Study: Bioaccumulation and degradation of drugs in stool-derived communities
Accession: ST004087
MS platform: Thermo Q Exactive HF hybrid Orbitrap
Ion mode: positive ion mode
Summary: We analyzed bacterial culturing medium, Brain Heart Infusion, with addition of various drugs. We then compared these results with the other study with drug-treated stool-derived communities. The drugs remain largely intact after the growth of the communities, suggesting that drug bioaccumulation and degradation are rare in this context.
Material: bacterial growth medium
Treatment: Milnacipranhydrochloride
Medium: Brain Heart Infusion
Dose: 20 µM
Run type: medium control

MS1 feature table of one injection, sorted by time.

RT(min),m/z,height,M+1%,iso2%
2.24,185.0557,1.1e6,-,-
2.24,496.2765,4.7e5,-,-
2.24,169.0608,3.8e5,-,-
2.25,160.1081,2.8e6,-,-
2.25,202.0823,2.7e6,-,-
2.25,247.1080,2.3e6,-,-
2.25,375.1913,9.5e5,-,-
2.25,213.0869,8.4e5,-,-
2.25,229.0834,6.9e5,-,-
2.25,279.1375,4.4e6,-,-
2.25,490.2763,1.1e6,-,-
2.25,157.1085,1.1e6,-,-
2.25,371.1930,1.0e6,-,-
2.25,332.1277,9.6e5,-,-
2.25,130.0501,7.4e5,-,-
2.25,86.9091,5.7e5,-,-
2.26,141.1023,4.1e6,-,-
2.26,216.0980,3.0e6,-,-
2.26,273.1919,2.3e6,-,-
2.26,196.0967,2.3e6,-,-
2.26,287.1716,1.6e6,-,-
2.26,210.1006,1.3e6,-,-
2.26,84.9117,1.2e6,-,-
2.26,199.0715,1.1e6,-,-
2.26,159.1242,1.1e6,-,-
2.26,336.1921,1.1e6,-,-
2.26,63.7915,1.0e6,-,-
2.26,167.0816,9.9e5,-,-
2.26,235.1437,9.4e5,-,-
2.26,253.0305,8.5e5,-,-
2.26,417.2165,7.9e5,-,-
2.26,257.1498,6.4e5,-,-
2.26,427.2072,4.8e5,-,-
2.26,223.1075,4.7e5,-,-
2.26,321.1557,4.6e5,-,-
2.27,260.1430,4.4e6,-,-
2.27,229.0643,4.3e6,-,-
2.27,227.1391,4.3e6,9,-
2.27,84.0812,3.3e6,-,-
2.27,74.0969,1.5e6,-,-
2.27,114.8929,1.4e6,-,-
2.27,182.9852,1.2e6,-,-
2.27,477.2379,1.1e6,-,-
2.27,601.3345,6.8e5,-,-
2.27,359.2287,6.4e5,-,-
2.27,213.1597,6.1e5,-,-
2.27,288.1560,5.7e5,-,-
2.27,712.4134,4.9e5,-,-
2.27,158.0812,4.5e5,-,-
2.27,459.2609,3.8e5,-,-
2.28,112.8960,4.6e6,-,-
2.28,215.1391,1.1e6,-,-
2.28,354.9418,1.1e6,-,-
2.28,96.3098,1.0e6,-,-
2.28,269.1262,9.5e5,-,-
2.28,272.1606,6.7e5,-,-
2.28,210.1286,3.8e6,-,-
2.28,499.1990,3.0e6,33,-
2.28,159.0919,2.8e6,-,-
2.28,553.3350,1.7e6,42,-
2.28,145.1084,1.6e6,-,-
2.28,317.9283,1.0e6,-,-
2.28,148.0757,7.9e5,-,-
2.28,170.0599,7.4e5,-,-
2.28,515.1944,7.2e5,-,-
2.28,105.7987,5.4e5,-,-
2.29,146.0602,4.6e6,-,-
2.29,144.0809,3.5e6,-,-
2.29,91.0546,3.5e6,-,-
2.29,664.1915,2.6e6,-,-
2.29,315.9306,1.9e6,-,-
2.29,132.0809,1.8e6,-,-
2.29,206.0948,1.7e6,-,-
2.29,190.0862,1.7e6,-,-
2.29,93.0702,1.5e6,-,-
2.29,591.2903,1.4e6,-,-
2.29,121.0780,1.3e6,-,-
2.29,463.1550,1.2e6,-,-
2.29,192.0958,8.6e5,-,-
2.29,121.0649,7.9e5,-,-
2.29,240.1455,7.3e5,-,-
2.29,119.0732,7.1e5,-,-
2.29,282.0487,4.0e6,-,-
2.29,484.0445,3.9e6,-,-
2.29,130.0651,2.5e6,-,-
2.29,165.4881,2.2e6,-,-
2.29,252.0457,2.0e6,-,-
2.29,166.6872,2.0e6,-,-
2.29,244.0930,1.6e6,-,-
2.29,315.1818,1.4e6,-,-
2.29,545.1179,1.3e6,-,-
2.29,353.1377,1.3e6,-,-
2.29,60.4989,1.2e6,-,-
2.29,602.3660,1.1e6,-,-
2.29,112.0508,1.1e6,-,-
2.29,364.9704,1.0e6,-,-
2.29,207.1129,1.0e6,-,-
2.29,79.9902,6.6e5,-,-
2.29,333.2220,5.0e5,-,-
2.29,211.1443,4.3e5,-,-
2.30,409.9208,3.6e6,-,-
2.30,528.9946,2.7e6,-,-
2.30,433.2449,2.3e6,-,-
2.30,124.9228,2.0e6,-,-
2.30,437.2164,1.8e6,-,-
2.30,100.0760,1.8e6,-,-
2.30,404.1350,1.6e6,-,-
2.30,471.2007,1.5e6,-,-
2.30,327.9576,1.4e6,-,-
2.30,201.0889,8.7e5,-,-
2.31,290.8473,4.2e6,-,-
2.31,131.1180,4.1e6,-,-
2.31,206.8859,3.9e6,-,-
2.31,114.0915,1.4e6,-,-
2.31,117.1024,1.0e6,-,-
2.31,331.1168,9.3e5,-,-
2.31,399.2604,2.0e6,-,-
2.31,459.8981,1.7e6,-,-
2.31,302.1500,1.5e6,-,-
2.31,465.1746,1.5e6,-,-
2.31,293.9730,1.3e6,-,-
2.31,249.1269,1.3e6,-,-
2.31,292.8455,1.2e6,-,-
2.31,488.0968,6.3e5,-,-
2.32,375.9365,4.2e6,-,-
2.32,377.0643,4.2e6,-,-
2.32,131.6770,2.6e6,-,-
2.32,427.2188,2.0e6,-,-
2.32,524.3080,1.6e6,38,-
2.32,345.1845,1.6e6,-,-
2.32,301.0951,1.4e6,-,-
2.32,403.1492,1.0e6,-,-
2.32,441.2343,9.2e5,-,-
2.32,558.3132,9.0e5,-,-
2.32,469.1885,8.7e5,-,-
2.32,712.9096,8.5e5,-,-
2.32,434.2483,4.6e5,-,-
2.33,132.5284,2.8e6,-,-
2.33,173.1286,2.6e6,-,-
2.33,195.1606,1.5e6,-,-
2.33,280.8185,7.7e5,-,-
2.33,114.0664,6.3e5,-,-
2.33,627.8199,6.1e5,-,-
2.33,265.1119,4.2e6,-,-
2.33,242.1612,1.9e6,-,-
2.33,431.2321,1.7e6,-,-
2.33,548.3071,1.0e6,-,-
2.33,75.0322,5.6e5,-,-
2.34,209.1285,2.8e6,-,-
2.34,305.0665,1.5e6,-,-
2.34,146.1652,1.1e6,-,-
2.34,442.2663,5.2e5,-,-
2.35,132.0755,4.6e6,-,-
2.35,196.0969,2.0e6,-,-
2.35,300.0414,1.9e6,-,-
2.35,391.2080,9.5e5,-,-
2.35,171.1130,8.3e5,-,-
2.35,235.1190,5.3e5,-,-
2.35,88.1126,4.9e5,-,-
2.35,463.2555,4.9e5,-,-
2.35,128.0710,3.8e5,-,-
2.35,330.1661,3.7e6,-,-
2.35,295.1654,2.6e6,-,-
2.35,69.0703,2.2e6,-,-
2.35,360.1919,1.8e6,-,-
2.35,550.7928,1.6e6,63,-
2.35,74.0969,1.5e6,-,-
2.35,618.2593,1.3e6,38,-
2.35,230.1520,1.2e6,-,-
2.35,227.1389,1.2e6,-,-
2.35,562.2911,1.0e6,-,-
2.35,292.1656,1.0e6,-,-
2.35,359.2289,1.0e6,-,-
2.35,366.2022,7.8e5,-,-
2.35,158.1177,7.5e5,-,-
2.35,586.2626,6.2e5,-,-
2.35,125.0711,5.9e5,-,-
2.35,570.2725,5.6e5,-,-
2.35,104.1073,5.1e5,-,-
2.36,203.2232,4.4e6,-,-
2.36,326.1478,3.7e6,-,-
2.36,368.1219,1.9e6,-,-
2.36,233.0437,1.9e6,-,-
2.36,160.0969,1.8e6,-,-
2.36,711.3605,1.5e6,72,-
2.36,239.1139,1.3e6,-,-
2.36,370.1740,1.2e6,-,-
2.36,384.1894,1.1e6,-,-
2.36,765.4870,1.1e6,-,-
2.36,600.2463,9.4e5,-,-
2.36,397.1850,7.1e5,-,-
2.36,107.0706,6.7e5,-,-
2.36,213.1235,6.5e5,-,-
2.37,144.1019,3.6e6,-,-
2.37,182.0813,3.5e6,-,-
2.37,360.1322,3.2e6,-,-
2.37,212.1394,2.4e6,-,-
2.37,461.2606,2.4e6,-,-
2.37,588.3506,2.1e6,-,-
2.37,356.1583,2.0e6,-,-
